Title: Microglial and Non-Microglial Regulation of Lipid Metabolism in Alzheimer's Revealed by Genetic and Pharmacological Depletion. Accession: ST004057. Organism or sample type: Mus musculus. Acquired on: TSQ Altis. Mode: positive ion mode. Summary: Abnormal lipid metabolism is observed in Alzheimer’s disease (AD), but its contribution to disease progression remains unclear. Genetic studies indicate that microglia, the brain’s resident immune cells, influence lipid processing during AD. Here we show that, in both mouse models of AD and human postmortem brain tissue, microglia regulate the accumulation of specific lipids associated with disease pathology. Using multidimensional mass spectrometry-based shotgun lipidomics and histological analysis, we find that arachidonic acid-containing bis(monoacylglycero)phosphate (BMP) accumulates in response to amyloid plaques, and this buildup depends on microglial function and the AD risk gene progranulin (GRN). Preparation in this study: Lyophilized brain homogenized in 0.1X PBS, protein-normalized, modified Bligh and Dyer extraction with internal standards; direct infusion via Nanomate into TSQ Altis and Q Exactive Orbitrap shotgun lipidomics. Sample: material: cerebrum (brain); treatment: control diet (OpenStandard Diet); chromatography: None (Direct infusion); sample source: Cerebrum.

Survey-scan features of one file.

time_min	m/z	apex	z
6.59	887.7	4.0e5	-
6.59	947.9	2.8e5	1
6.59	888.1	2.8e5	-
6.59	641.2	2.4e5	-
6.59	966.7	2.3e5	-
6.59	610.8	2.3e5	-
6.59	935.7	2.2e5	-
6.59	671.8	2.1e5	-
6.59	973.6	2.1e5	-
6.59	954.2	2.0e5	-
6.60	606.5	3.9e5	-
6.60	875.7	2.6e5	-
6.60	912.1	2.6e5	-
6.60	862.2	2.6e5	-
6.60	877.7	2.5e5	-
6.60	871.0	2.5e5	-
6.60	636.9	2.3e5	-
6.60	964.4	2.2e5	-
6.60	988.8	2.0e5	-
6.61	719.7	7.9e5	1
6.61	994.7	4.0e5	1
6.61	612.3	2.1e5	-
6.63	860.2	2.5e5	-
6.63	968.4	2.1e5	-
6.63	974.3	2.0e5	-
6.64	927.0	3.8e5	-
6.64	859.1	2.6e5	-
6.64	729.8	2.5e5	-
6.64	883.5	2.3e5	-
6.65	869.0	2.6e5	-
6.65	890.2	2.2e5	-
6.67	748.6	4.8e5	-
6.67	847.1	2.4e5	-
6.67	732.8	2.3e5	-
6.67	663.0	2.0e5	-
6.68	913.3	3.0e5	-
6.68	721.1	2.5e5	-
6.68	704.1	2.3e5	-
6.68	929.6	2.3e5	-
6.68	878.9	2.3e5	-
6.69	865.6	5.6e5	-
6.71	827.5	9.6e5	-
6.71	675.9	3.4e5	-
6.71	730.2	3.2e5	-
6.71	943.3	2.4e5	-
6.71	712.0	2.4e5	-
6.71	662.0	2.3e5	-
6.71	919.4	2.2e5	-
6.71	957.3	2.0e5	-
6.72	969.8	3.9e5	-
6.72	690.9	3.3e5	-
6.72	926.7	2.1e5	-
6.72	952.1	2.0e5	-
6.73	914.4	3.3e5	-
6.73	854.0	2.5e5	-
6.73	852.1	2.4e5	-
6.73	903.1	2.3e5	-
6.73	977.0	2.2e5	-
6.73	702.3	2.1e5	-
6.75	642.8	3.2e5	-
6.75	877.8	2.4e5	-
6.75	635.9	2.2e5	-
6.75	930.5	2.2e5	-
6.75	985.7	2.2e5	1
6.76	672.9	4.0e5	-
6.76	945.1	2.3e5	-
6.77	936.8	3.7e5	-
6.77	643.5	3.2e5	-
6.77	621.0	3.0e5	-
6.77	714.1	2.5e5	-
6.77	993.9	2.2e5	-
6.77	861.2	2.1e5	-
6.77	995.2	2.0e5	-
6.79	972.3	2.3e5	-
6.79	962.9	2.3e5	-
6.80	750.0	3.4e5	-
6.80	855.9	3.2e5	1
6.81	859.6	6.1e5	-
6.81	858.9	4.6e5	-
6.81	918.1	2.1e5	-
6.83	687.9	4.0e5	-
6.83	715.1	2.3e5	-
6.83	948.9	2.1e5	-
6.83	883.3	2.0e5	-
6.83	923.2	2.0e5	-
6.84	667.5	3.9e5	-
6.84	666.8	3.3e5	-
6.84	826.2	2.8e5	-
6.84	887.5	2.6e5	-
6.84	884.3	2.4e5	-
6.85	872.4	2.0e5	-
6.87	676.2	2.5e5	-
6.87	916.8	2.3e5	-
6.87	956.4	2.1e5	-
6.89	900.5	3.0e5	-
6.89	728.8	2.5e5	-
6.91	617.2	5.8e5	-
6.91	962.5	2.1e5	-
6.92	748.9	3.5e5	-
6.92	905.4	2.4e5	-
